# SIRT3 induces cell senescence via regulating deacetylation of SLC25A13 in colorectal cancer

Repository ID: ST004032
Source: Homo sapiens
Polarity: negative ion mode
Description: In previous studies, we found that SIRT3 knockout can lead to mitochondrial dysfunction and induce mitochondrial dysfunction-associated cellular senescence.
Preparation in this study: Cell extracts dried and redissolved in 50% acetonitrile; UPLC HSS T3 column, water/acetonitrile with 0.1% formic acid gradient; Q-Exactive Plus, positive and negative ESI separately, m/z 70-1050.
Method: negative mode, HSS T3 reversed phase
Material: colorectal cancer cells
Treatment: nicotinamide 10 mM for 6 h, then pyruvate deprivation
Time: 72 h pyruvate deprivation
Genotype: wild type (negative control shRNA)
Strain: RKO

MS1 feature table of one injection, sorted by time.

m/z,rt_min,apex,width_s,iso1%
178.0605,9.24,2.4e5,111,-
135.0181,9.24,2.2e5,85,-
90.0079,9.24,2.0e5,107,-
193.0716,9.24,1.8e5,74,-
185.0803,9.25,1.3e6,7,11
141.0903,9.25,2.6e5,5,-
350.1166,9.27,1.1e6,6,19
452.1480,9.27,1.1e6,5,23
458.1045,9.27,8.3e5,14,25
370.1064,9.27,4.4e5,6,-
375.0980,9.27,2.2e5,6,-
333.1098,9.27,2.2e5,4,-
231.1224,9.27,1.7e5,6,-
272.1394,9.27,1.6e5,5,-
129.0538,9.29,1.3e6,10,10
236.0915,9.29,8.9e5,5,-
263.1489,9.29,2.9e5,10,-
227.0911,9.29,1.7e5,8,-
245.1382,9.31,2.7e5,6,-
468.1427,9.31,1.8e5,8,-
330.1446,9.32,3.1e5,5,-
471.1173,9.32,2.6e5,4,-
430.1034,9.32,2.2e5,5,-
628.2997,9.32,2.2e5,5,-
245.0919,9.32,1.7e5,4,-
297.1331,9.34,7.6e5,9,-
359.1334,9.34,7.0e5,5,-
149.0589,9.34,3.2e5,5,-
671.3054,9.34,2.5e5,5,-
343.2045,9.36,1.5e6,5,19
179.0333,9.36,9.5e5,7,-
147.0433,9.36,7.3e5,5,-
119.0484,9.36,3.4e5,5,-
233.0418,9.36,3.2e5,5,-
313.1281,9.36,3.1e5,4,-
446.1949,9.36,2.1e5,7,-
256.0426,9.36,1.6e5,4,-
241.1068,9.37,6.1e5,5,-
174.0543,9.37,5.2e5,5,-
425.1371,9.37,3.6e5,4,-
578.1581,9.37,2.8e5,4,-
283.0664,9.37,1.9e5,4,-
82.0280,9.39,8.3e5,187,-
135.0433,9.39,3.8e5,8,-
162.0655,9.39,2.6e5,104,-
207.0648,9.39,2.4e5,6,-
196.0712,9.39,1.9e5,125,-
450.0164,9.39,1.8e5,5,-
81.0440,9.39,1.6e5,21,-
400.1895,9.41,1.4e6,6,20
392.1846,9.41,1.2e6,5,-
273.1235,9.41,8.9e5,8,17
397.1760,9.41,5.1e5,6,-
453.0255,9.41,2.9e5,6,-
182.0555,9.41,2.7e5,68,-
463.1852,9.41,2.3e5,5,-
502.2211,9.41,2.3e5,6,-
373.0824,9.42,1.5e6,8,17
703.2085,9.42,9.9e5,6,33
414.0961,9.42,8.4e5,7,19
323.1057,9.42,6.8e5,9,13
451.0250,9.42,4.1e5,8,-
406.1427,9.42,3.5e5,7,-
305.0951,9.42,3.3e5,7,-
419.0879,9.42,2.9e5,7,-
459.1642,9.42,2.8e5,5,-
681.2966,9.42,2.4e5,4,-
154.0604,9.42,2.2e5,103,-
239.0762,9.42,1.9e5,58,-
492.0282,9.42,1.8e5,7,-
137.0702,9.42,1.7e5,7,-
387.0771,9.42,1.6e5,8,-
436.0777,9.44,4.2e5,8,-
496.0225,9.44,3.3e5,7,-
449.0774,9.44,2.4e5,7,-
244.0272,9.44,2.2e5,10,-
228.0323,9.44,2.0e5,6,-
345.1113,9.44,1.9e5,4,-
406.0275,9.44,1.8e5,7,-
303.1371,9.46,5.1e5,4,-
189.1116,9.46,4.3e5,6,-
164.0335,9.46,2.9e5,10,-
332.2178,9.47,5.6e5,4,-
422.1376,9.47,4.3e5,4,-
349.2077,9.47,3.5e5,4,-
104.0235,9.47,2.1e5,65,-
241.0717,9.49,6.7e5,6,-
138.0290,9.49,3.1e5,55,-
1038.0174,9.51,8.7e5,4,123
568.3328,9.51,4.7e5,5,-
448.1530,9.51,4.7e5,4,-
209.0780,9.52,7.8e5,5,-
125.0953,9.52,4.7e5,6,-
273.1332,9.52,2.2e5,7,-
154.0128,9.52,1.6e5,43,-
498.2262,9.54,5.7e5,4,23
473.1433,9.54,4.1e5,5,-
157.0852,9.54,3.1e5,70,-
401.0764,9.56,6.0e5,8,28
199.0598,9.56,1.9e5,11,-
375.1646,9.57,4.0e5,6,-
459.1643,9.57,3.4e5,7,37
289.1004,9.57,2.5e5,5,-
255.1127,9.57,2.5e5,4,-
123.0545,9.59,4.3e5,145,-
155.0696,9.59,2.3e5,12,-
379.0954,9.59,2.1e5,9,-
542.2157,9.61,9.0e5,6,26
187.8593,9.61,4.6e5,19,-
258.1699,9.61,1.8e5,4,-
157.0601,9.61,1.7e5,157,-
214.1434,9.62,1.5e6,5,-
189.8563,9.62,2.8e5,21,-
187.9402,9.62,2.0e5,130,-
215.0336,9.62,1.8e5,5,-
253.1433,9.62,1.6e5,7,-
193.0490,9.64,4.3e5,6,-
221.0805,9.64,2.8e5,5,-
337.1216,9.66,4.6e5,5,-
247.0211,9.66,4.1e5,5,-
243.8981,9.66,2.1e5,39,-
473.1433,9.67,3.6e5,7,-
421.0347,9.67,3.2e5,30,-
267.0863,9.67,2.0e5,7,-
375.0292,9.67,1.8e5,28,-
554.2154,9.69,2.1e5,4,-
1029.0123,9.69,1.6e5,4,99
243.1225,9.71,2.4e5,7,-
189.9300,9.71,2.4e5,135,-
255.1226,9.71,1.8e5,13,-
120.0184,9.72,2.1e5,148,-
284.1492,9.72,1.9e5,4,-
207.0106,9.74,5.6e5,25,-
249.0214,9.74,3.0e5,6,-
144.0549,9.74,2.4e5,9,-
245.1019,9.74,2.2e5,5,-
514.1634,9.74,2.0e5,4,-
454.1094,9.76,5.0e5,6,-
199.0960,9.76,4.3e5,22,-
134.0453,9.77,2.1e6,46,-
91.0018,9.77,9.2e5,4,-
227.0911,9.77,2.0e5,5,-
177.0765,9.77,1.8e5,105,-
94.0028,9.77,1.7e5,72,-
386.2104,9.79,6.7e5,9,20
93.0075,9.79,5.6e5,136,-
138.0654,9.79,3.5e5,97,-
460.2105,9.79,2.7e5,6,-
144.0436,9.81,1.7e6,5,-
231.9303,9.81,1.5e6,179,-
321.1904,9.81,2.5e5,10,-
133.0389,9.81,1.8e5,125,-
105.0439,9.82,2.1e5,103,-
145.0852,9.84,1.5e6,6,-
226.1071,9.84,2.7e5,4,-
401.0763,9.87,5.4e5,9,26
421.1853,9.87,4.1e5,5,-
200.0914,9.87,1.9e5,10,-
269.1206,9.89,2.7e5,53,-
374.2535,9.89,2.3e5,5,-
359.1270,9.89,2.0e5,8,-
578.2135,9.91,2.0e5,5,-
602.3092,9.94,3.8e5,12,-
135.0433,9.94,3.2e5,8,-
132.8660,9.94,2.8e5,73,-
187.0054,9.94,2.3e5,25,-
450.1687,9.95,4.1e5,5,-
163.0383,9.95,4.1e5,11,-
338.0114,9.95,2.2e5,5,-
491.1908,9.97,2.5e5,8,-
283.1093,9.97,2.4e5,36,-
272.1856,9.97,2.3e5,5,-
482.1407,9.99,4.8e5,5,-
260.0917,9.99,3.1e5,5,-
125.0953,9.99,2.6e5,5,-
219.1224,10.01,2.1e5,5,-
169.0853,10.02,1.8e5,37,-
337.1854,10.04,5.1e5,5,-
353.0762,10.04,3.6e5,8,-
351.0758,10.04,2.5e5,6,-
267.0861,10.04,2.3e5,5,-
146.9216,10.04,2.0e5,29,-
416.2460,10.04,1.8e5,14,-
357.2202,10.05,5.4e5,8,-
159.1009,10.05,4.9e5,5,-
91.0282,10.05,3.7e5,19,-
473.1430,10.05,3.2e5,7,-
301.2120,10.07,3.8e5,5,-
251.0913,10.09,2.5e5,8,-
474.2263,10.09,1.6e5,11,-
423.1215,10.10,7.6e5,5,-
269.1383,10.10,4.4e5,6,-
370.1678,10.12,2.1e6,5,24
283.1361,10.12,9.6e5,5,14
193.0490,10.12,5.9e5,6,-
171.1009,10.12,4.9e5,26,-
475.1592,10.12,4.6e5,19,31
150.0001,10.15,8.2e5,6,-
273.1332,10.15,6.9e5,6,-
505.1700,10.15,3.4e5,7,-
138.0178,10.17,2.1e6,6,7
137.0225,10.17,1.8e6,8,10
459.1644,10.17,8.6e5,15,23
241.0494,10.17,8.3e5,6,-
93.0327,10.17,4.6e5,8,-
121.0501,10.17,4.1e5,109,-
507.1856,10.17,3.0e5,7,-
213.1118,10.19,5.3e5,7,-
124.0497,10.19,4.9e5,158,-
305.0952,10.19,2.6e5,5,-
113.9871,10.19,1.8e5,42,-
195.8093,10.20,3.5e5,49,-
504.2693,10.22,6.8e5,54,26
371.2424,10.22,1.9e5,21,-
499.2773,10.22,1.6e5,28,-
417.1803,10.24,2.7e5,4,-
231.1223,10.24,2.2e5,4,-
526.2209,10.25,4.5e5,5,-
258.1521,10.25,4.1e5,5,-
365.1160,10.27,2.1e6,6,18
464.1840,10.27,1.1e6,6,20
155.0695,10.27,2.5e5,12,-
602.3091,10.27,2.1e5,17,-
232.9300,10.27,1.9e5,122,-
287.1391,10.27,1.7e5,5,-
428.1112,10.27,1.7e5,5,-
167.9300,10.30,4.7e5,56,-
369.2267,10.30,4.5e5,14,33
91.0282,10.30,3.3e5,9,-
131.0347,10.30,2.7e5,52,-
453.2802,10.30,2.1e5,90,-
285.1250,10.32,6.2e5,39,-
225.1118,10.32,3.4e5,9,-
635.2579,10.32,3.3e5,82,-
287.1488,10.32,2.8e5,6,-
460.1678,10.34,1.9e5,9,-
396.0853,10.35,1.9e6,6,22
418.0673,10.35,9.6e5,6,19
433.0149,10.35,8.2e5,6,25
369.0666,10.35,5.2e5,6,-
770.3789,10.35,3.5e5,5,-
481.0199,10.35,3.1e5,6,-
495.9280,10.35,2.8e5,5,-
469.0643,10.35,2.2e5,4,-
601.3233,10.35,2.1e5,4,-
483.0156,10.35,1.9e5,4,-
667.1876,10.37,1.4e6,5,42
828.4209,10.37,1.0e6,6,46
379.0954,10.37,4.8e5,6,-
96.8353,10.37,4.3e5,6,-
117.0326,10.37,4.1e5,6,-
391.0485,10.37,2.5e5,4,-
171.0580,10.37,2.3e5,4,-
451.9891,10.37,1.9e5,4,-
158.0593,10.37,1.7e5,4,-
431.0665,10.37,1.7e5,4,-
193.0466,10.37,1.6e5,4,-
527.3542,10.39,1.7e6,5,27
297.2423,10.39,1.7e5,53,-
438.2874,10.40,9.1e5,50,-
305.1705,10.40,7.5e5,6,-
576.2724,10.40,7.0e5,4,-
222.1122,10.40,5.4e5,5,-
197.8063,10.40,5.2e5,6,-
426.1435,10.40,3.6e5,6,-
199.8035,10.40,3.2e5,6,-
243.1725,10.40,3.0e5,6,-
153.8668,10.40,2.7e5,18,-
469.2551,10.40,2.6e5,83,-
209.0654,10.40,2.6e5,157,-
493.9311,10.40,2.4e5,5,-
537.1791,10.40,2.0e5,4,-
540.3634,10.40,1.8e5,18,-
310.1624,10.42,1.8e6,6,-
737.5054,10.42,9.4e5,5,45
278.1515,10.42,9.0e5,5,-
498.1686,10.42,7.9e5,5,23
491.1908,10.42,4.5e5,14,-
225.1483,10.42,4.4e5,4,-
342.1000,10.42,3.8e5,6,-
133.0124,10.42,1.8e5,24,-
134.0453,10.44,2.2e6,61,8
159.1008,10.44,5.4e5,6,-
412.3164,10.45,1.6e6,5,20
96.9677,10.45,8.6e5,46,-
457.1489,10.45,3.3e5,14,-
510.2902,10.45,3.2e5,48,-
228.9927,10.45,2.0e5,52,-
96.0548,10.45,1.6e5,52,-
283.1538,10.47,2.0e5,16,-
155.8638,10.47,1.8e5,17,-
362.8740,10.48,3.4e5,147,-
178.0857,10.48,2.8e5,6,-
134.8630,10.48,1.7e5,7,-
158.0441,10.48,1.7e5,7,-
528.2918,10.50,2.0e5,4,-
248.0963,10.52,1.3e6,5,-
311.0919,10.52,3.6e5,5,-
546.2794,10.52,2.5e5,73,-
298.1551,10.52,2.1e5,76,-
227.1274,10.55,9.0e5,7,-
685.1977,10.55,4.8e5,13,-
221.0805,10.55,1.8e5,7,-
253.1434,10.55,1.7e5,6,-
255.0651,10.57,5.5e5,6,-
309.1729,10.57,3.3e5,51,-
244.1364,10.58,1.9e6,13,15
444.1729,10.58,4.6e5,5,-
129.9739,10.58,4.0e5,139,-
248.5804,10.58,3.2e5,49,-
285.1330,10.58,1.8e5,5,-
312.1238,10.58,1.8e5,8,-
345.2270,10.58,1.7e5,9,-
379.1316,10.58,1.7e5,4,-
94.0028,10.58,1.6e5,21,-
376.2955,10.60,3.7e5,5,-
431.2268,10.60,3.0e5,8,-
226.0683,10.60,2.3e5,5,-
327.2164,10.60,2.0e5,26,-
536.2066,10.60,2.0e5,33,-
931.6127,10.62,4.6e5,35,51
173.1165,10.62,4.2e5,8,-
197.1167,10.62,2.9e5,13,-
858.5175,10.62,2.7e5,88,-
187.0604,10.62,1.8e5,24,-
254.1750,10.62,1.8e5,4,-
200.0552,10.62,1.6e5,16,-
104.0235,10.62,1.6e5,27,-
505.1696,10.63,3.8e5,6,-
91.0282,10.63,3.0e5,25,-
84.0265,10.63,2.9e5,7,-
135.8929,10.63,2.3e5,31,-
297.1694,10.63,2.0e5,6,-
623.2574,10.63,1.9e5,70,-
676.3022,10.63,1.7e5,23,-
510.3183,10.65,3.2e5,44,-
526.2554,10.65,2.3e5,50,-
165.9772,10.66,1.0e6,5,-
248.0788,10.66,9.7e5,92,-
241.0709,10.66,4.9e5,71,-
285.2059,10.66,3.9e5,8,-
181.9723,10.66,3.4e5,7,-
540.3841,10.66,1.9e5,22,-
554.3070,10.66,1.8e5,21,-
183.1374,10.66,1.7e5,13,-
610.3215,10.66,1.6e5,21,-
530.3000,10.68,2.1e6,30,-
557.3184,10.68,1.7e6,34,25
657.3876,10.68,5.9e5,11,-
154.9886,10.68,4.9e5,5,-
592.2996,10.68,2.1e5,22,-
690.2549,10.68,1.7e5,20,-
479.1457,10.68,1.7e5,6,-
145.9218,10.68,1.6e5,13,-
532.2963,10.70,7.1e5,27,30
183.0030,10.70,6.8e5,6,-
540.2945,10.70,4.8e5,22,-
938.4999,10.70,3.3e5,5,64
511.1560,10.70,2.3e5,6,-
255.2316,10.70,1.8e5,24,-
163.0383,10.70,1.6e5,14,-
151.0382,10.71,4.1e5,6,-
688.2586,10.71,3.3e5,24,-
584.3549,10.71,2.6e5,16,-
135.0831,10.71,1.9e5,25,-
229.1431,10.73,1.3e6,6,19
612.2584,10.73,6.3e5,20,44
531.3037,10.73,5.4e5,25,-
502.2923,10.73,2.1e5,21,-
859.5264,10.73,1.8e5,42,-
481.2556,10.73,1.7e5,33,-
497.1652,10.73,1.7e5,18,-
185.1166,10.73,1.7e5,31,-
387.2849,10.75,1.2e6,5,-
1035.6595,10.75,1.0e6,17,60
475.1956,10.75,1.0e6,6,28
152.0334,10.75,6.8e5,8,-
366.2035,10.75,3.3e5,5,-
658.3913,10.75,2.6e5,11,-
570.2753,10.75,1.8e5,15,-
256.1906,10.76,1.4e6,5,-
578.3564,10.76,2.8e5,30,-
353.2318,10.76,2.7e5,8,-
760.4772,10.76,2.2e5,16,-
487.1594,10.78,4.0e5,13,37
585.3019,10.78,1.6e5,20,-
445.1854,10.80,8.7e5,5,-
96.8364,10.80,5.4e5,23,-
149.0587,10.80,4.3e5,6,-
481.1613,10.80,2.3e5,9,-
245.1382,10.80,2.0e5,4,-
522.2815,10.81,9.4e5,72,-
811.5293,10.81,4.2e5,61,-
973.6217,10.81,1.8e5,22,-
569.2706,10.83,5.1e5,46,-
958.6307,10.83,2.1e5,23,-
182.0078,10.83,2.0e5,32,-
253.1432,10.85,8.7e5,6,-
277.0164,10.85,1.6e5,4,-
96.0548,10.85,1.6e5,14,-
